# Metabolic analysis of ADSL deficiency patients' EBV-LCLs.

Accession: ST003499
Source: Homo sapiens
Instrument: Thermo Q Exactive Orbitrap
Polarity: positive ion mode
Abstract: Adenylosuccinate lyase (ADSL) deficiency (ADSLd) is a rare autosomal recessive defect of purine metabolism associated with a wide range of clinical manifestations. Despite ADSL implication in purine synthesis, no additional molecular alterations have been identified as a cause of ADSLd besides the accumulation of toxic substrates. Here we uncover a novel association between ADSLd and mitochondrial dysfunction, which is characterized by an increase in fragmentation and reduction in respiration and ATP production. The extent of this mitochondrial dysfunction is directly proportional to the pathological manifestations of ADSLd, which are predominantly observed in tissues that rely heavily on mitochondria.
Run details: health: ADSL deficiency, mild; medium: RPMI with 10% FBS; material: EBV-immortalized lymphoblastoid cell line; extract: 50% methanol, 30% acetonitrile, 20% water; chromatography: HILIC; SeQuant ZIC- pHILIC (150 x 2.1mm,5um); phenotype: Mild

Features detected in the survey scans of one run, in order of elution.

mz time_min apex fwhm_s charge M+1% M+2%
332.005 8.44 1.5e5 119 - - -
320.243 8.44 1.3e5 57 - - -
512.415 8.44 9.5e4 65 - - -
162.076 8.44 9.2e4 38 - - -
140.071 8.44 8.8e4 11 - - -
237.196 8.44 8.2e4 49 - - -
223.169 8.44 8.2e4 14 - - -
155.118 8.44 7.6e4 41 - - -
395.356 8.51 8.3e4 70 - - -
296.052 8.53 1.5e5 82 - - -
362.023 8.53 8.6e4 60 - - -
98.984 8.55 2.5e5 9 - - -
296.918 8.55 1.2e5 53 - - -
237.170 8.55 1.0e5 32 - - -
273.134 8.55 8.6e4 25 - - -
570.457 8.55 8.3e4 77 - - -
274.910 8.57 1.6e5 54 - - -
212.011 8.57 7.9e4 67 - - -
206.114 8.59 2.5e5 16 - - -
159.076 8.59 2.0e5 28 - - -
154.086 8.59 1.3e5 90 - - -
180.102 8.59 1.2e5 86 - - -
140.070 8.59 8.9e4 10 - - -
185.056 8.59 7.7e4 11 - - -
314.160 8.59 7.2e4 9 - - -
117.066 8.61 1.8e5 29 - - -
118.082 8.61 8.4e4 86 - - -
344.091 8.61 8.4e4 11 - - -
237.123 8.61 7.5e4 56 - - -
90.055 8.63 2.3e5 19 - - -
180.087 8.63 1.4e5 20 - - -
239.089 8.63 1.2e5 71 - - -
202.922 8.63 1.2e5 41 - - -
154.044 8.63 8.8e4 60 - - -
190.957 8.63 7.9e4 51 - - -
268.893 8.63 7.8e4 14 - - -
173.081 8.63 7.8e4 35 - - -
256.059 8.66 1.6e5 81 - - -
243.134 8.66 7.5e4 15 - - -
234.918 8.68 3.6e5 100 - - -
